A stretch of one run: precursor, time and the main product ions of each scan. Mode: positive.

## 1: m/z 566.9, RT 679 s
msms = [(159.0, 387), (184.9, 335), (227.0, 642), (276.9, 401), (292.0, 343), (294.9, 809), (322.9, 350), (362.9, 999), (380.3, 335), (421.0, 343), (430.9, 824), (458.8, 408), (467.8, 372), (529.4, 430)]

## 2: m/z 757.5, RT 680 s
msms = [(133.0, 389), (146.0, 305), (227.0, 597), (405.8, 312), (498.8, 312), (508.8, 319), (563.1, 368), (666.3, 368), (667.7, 402), (669.3, 361), (673.2, 326), (734.1, 402), (755.7, 312), (757.5, 999)]

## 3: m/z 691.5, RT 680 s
msms = [(98.0, 420), (226.9, 341), (353.1, 325), (400.8, 325), (414.9, 476), (430.9, 919), (523.4, 380), (524.2, 357), (551.9, 420), (574.3, 523), (625.8, 420), (689.5, 666), (691.4, 476), (691.5, 999)]

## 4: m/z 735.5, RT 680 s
msms = [(228.0, 595), (310.3, 559), (311.0, 619), (458.1, 595), (477.8, 654), (538.8, 547), (561.5, 547), (611.3, 583), (666.8, 666), (687.8, 583), (699.5, 583), (729.3, 535), (733.5, 963), (735.5, 999)]

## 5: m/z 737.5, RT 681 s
msms = [(130.0, 254), (130.0, 313), (159.0, 307), (211.2, 343), (260.9, 272), (291.2, 313), (321.3, 225), (426.3, 266), (430.9, 296), (515.8, 260), (562.9, 230), (669.2, 254), (735.5, 686), (737.5, 999)]

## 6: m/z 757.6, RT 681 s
msms = [(138.0, 361), (174.9, 369), (234.1, 461), (256.1, 392), (375.2, 392), (489.3, 438), (584.3, 384), (648.2, 453), (671.8, 361), (678.2, 515), (695.7, 384), (754.5, 400), (754.6, 369), (757.5, 999)]

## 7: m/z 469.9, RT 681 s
msms = [(130.0, 255), (159.0, 261), (173.1, 239), (192.1, 255), (199.6, 201), (227.0, 212), (266.0, 999), (267.0, 228), (308.2, 288), (337.1, 239), (421.8, 228), (468.3, 239), (468.3, 418), (470.3, 233)]

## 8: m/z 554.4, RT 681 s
msms = [(120.9, 348), (216.9, 427), (227.0, 615), (308.9, 340), (310.0, 369), (338.9, 376), (444.9, 376), (483.9, 391), (551.0, 442), (551.6, 999), (551.7, 348), (552.6, 348), (554.4, 528), (554.4, 405)]

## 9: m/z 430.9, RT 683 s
msms = [(122.0, 97), (159.0, 197), (184.9, 104), (198.0, 113), (223.6, 110), (227.0, 999), (243.7, 99), (366.3, 110), (389.2, 97), (428.3, 88), (428.7, 86), (429.3, 172), (431.2, 86), (431.3, 95)]

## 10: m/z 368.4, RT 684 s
msms = [(123.7, 102), (198.0, 123), (211.1, 164), (218.9, 119), (237.1, 176), (256.9, 160), (299.2, 139), (301.2, 164), (301.9, 156), (324.3, 147), (326.2, 131), (349.2, 102), (368.1, 123), (368.4, 999)]

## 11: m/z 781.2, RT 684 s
msms = [(227.0, 607), (240.9, 392), (240.9, 379), (241.6, 346), (358.2, 340), (380.3, 333), (437.3, 313), (449.4, 300), (513.9, 307), (528.2, 327), (603.3, 346), (739.3, 307), (779.5, 999), (781.2, 783)]

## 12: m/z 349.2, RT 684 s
msms = [(198.0, 91), (201.0, 183), (213.0, 173), (250.1, 173), (253.2, 192), (255.6, 259), (266.0, 187), (278.9, 168), (305.3, 226), (347.2, 226), (347.3, 149), (349.2, 999)]

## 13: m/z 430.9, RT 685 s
msms = [(156.5, 93), (159.0, 251), (198.0, 112), (227.0, 999), (227.0, 93), (228.0, 110), (294.9, 165), (300.9, 95), (338.8, 106), (362.9, 95), (389.2, 101), (428.3, 99), (429.3, 112), (431.3, 108)]

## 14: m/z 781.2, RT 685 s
msms = [(227.0, 448), (299.2, 413), (359.1, 448), (531.3, 577), (532.3, 775), (561.8, 517), (566.2, 448), (598.8, 431), (676.8, 620), (734.8, 431), (777.6, 680), (779.5, 629), (780.9, 396), (781.2, 999)]

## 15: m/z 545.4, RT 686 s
msms = [(130.0, 327), (135.0, 420), (232.1, 401), (242.1, 495), (271.0, 458), (337.0, 476), (427.9, 392), (445.2, 373), (465.8, 336), (480.9, 336), (543.4, 691), (543.5, 439), (545.4, 924), (545.4, 999)]

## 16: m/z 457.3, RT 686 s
msms = [(161.0, 360), (219.0, 385), (253.0, 418), (280.9, 369), (325.1, 319), (347.9, 491), (392.9, 295), (411.3, 352), (420.7, 369), (454.5, 311), (454.8, 360), (455.3, 999), (455.4, 434), (457.3, 565)]

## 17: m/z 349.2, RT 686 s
msms = [(130.0, 212), (157.1, 207), (175.0, 230), (196.6, 126), (264.3, 287), (269.8, 52), (278.8, 184), (282.1, 63), (300.9, 201), (331.2, 230), (347.2, 172), (347.2, 190), (349.1, 247), (349.2, 999)]

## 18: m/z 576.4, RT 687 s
msms = [(231.1, 431), (324.9, 463), (360.9, 599), (441.3, 431), (452.4, 505), (461.9, 568), (485.9, 463), (507.1, 999), (510.1, 431), (574.4, 883), (574.4, 841), (574.5, 473), (574.6, 431), (576.4, 757)]

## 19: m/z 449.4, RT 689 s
msms = [(135.0, 236), (159.0, 264), (198.0, 286), (227.0, 640), (243.9, 584), (312.0, 275), (312.2, 253), (364.3, 275), (382.3, 320), (447.3, 275), (447.4, 270), (449.3, 286), (449.4, 999), (449.4, 399)]

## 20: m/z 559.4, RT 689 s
msms = [(226.5, 509), (226.9, 431), (330.9, 519), (352.9, 480), (357.2, 470), (398.9, 441), (444.9, 500), (445.9, 509), (513.4, 490), (525.3, 500), (555.8, 548), (557.4, 783), (559.4, 999), (559.4, 490)]

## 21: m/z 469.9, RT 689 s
msms = [(130.0, 404), (159.0, 338), (226.9, 294), (266.0, 999), (266.0, 279), (269.0, 272), (333.9, 330), (335.0, 272), (385.3, 264), (386.7, 375), (392.1, 360), (400.0, 272), (467.3, 404), (468.3, 419)]

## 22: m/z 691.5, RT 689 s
msms = [(216.9, 341), (227.0, 896), (284.9, 420), (301.8, 357), (387.8, 333), (490.8, 587), (520.3, 333), (574.8, 389), (614.8, 436), (619.4, 428), (688.2, 349), (689.4, 341), (689.5, 706), (691.5, 999)]

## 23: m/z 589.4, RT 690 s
msms = [(176.1, 349), (226.9, 442), (243.9, 315), (278.9, 282), (338.3, 302), (343.2, 261), (347.9, 282), (385.2, 261), (437.9, 369), (501.9, 288), (555.4, 309), (586.5, 268), (587.4, 999), (589.4, 945)]

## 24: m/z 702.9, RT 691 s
msms = [(159.0, 260), (215.1, 166), (227.0, 999), (238.2, 196), (250.9, 190), (311.1, 190), (332.9, 173), (362.9, 396), (430.9, 583), (498.9, 220), (566.9, 243), (622.8, 166), (624.3, 223), (660.3, 176)]

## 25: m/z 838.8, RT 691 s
msms = [(227.0, 999), (284.8, 319), (350.4, 300), (357.0, 343), (363.9, 287), (634.9, 506), (702.8, 331), (737.9, 275), (770.8, 300), (773.9, 281), (790.8, 343), (835.7, 300), (836.5, 281), (838.6, 431)]

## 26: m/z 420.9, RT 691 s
msms = [(216.9, 411), (218.9, 666), (221.1, 470), (222.9, 783), (240.9, 372), (284.9, 333), (294.9, 353), (308.9, 685), (330.9, 353), (353.3, 480), (354.3, 333), (376.9, 392), (419.3, 999), (419.3, 578)]

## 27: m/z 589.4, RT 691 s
msms = [(222.9, 375), (322.9, 419), (342.9, 366), (348.0, 392), (352.4, 428), (369.8, 375), (383.0, 401), (383.9, 410), (535.4, 473), (543.4, 544), (544.8, 392), (555.4, 366), (587.4, 598), (589.4, 999)]

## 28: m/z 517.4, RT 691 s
msms = [(108.0, 449), (159.0, 381), (183.2, 415), (227.0, 821), (241.3, 322), (241.9, 432), (242.9, 406), (243.9, 339), (305.9, 390), (311.9, 652), (353.0, 322), (401.2, 364), (515.4, 999), (517.4, 339)]

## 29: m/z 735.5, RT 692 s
msms = [(106.7, 237), (166.1, 268), (198.3, 227), (227.0, 412), (242.9, 227), (266.0, 335), (374.2, 216), (397.9, 227), (624.8, 232), (666.8, 232), (684.2, 242), (700.3, 232), (733.5, 860), (735.5, 999)]

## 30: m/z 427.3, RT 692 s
msms = [(111.0, 255), (159.0, 228), (182.0, 391), (227.0, 999), (258.0, 233), (292.0, 239), (294.9, 190), (302.2, 185), (324.9, 228), (342.8, 244), (385.3, 277), (396.9, 206), (425.2, 195), (427.3, 815)]

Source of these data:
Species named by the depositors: Montastraea annularis
MS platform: maXis
This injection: method: maXis
Title: M annularis microbial community isolates
Accession: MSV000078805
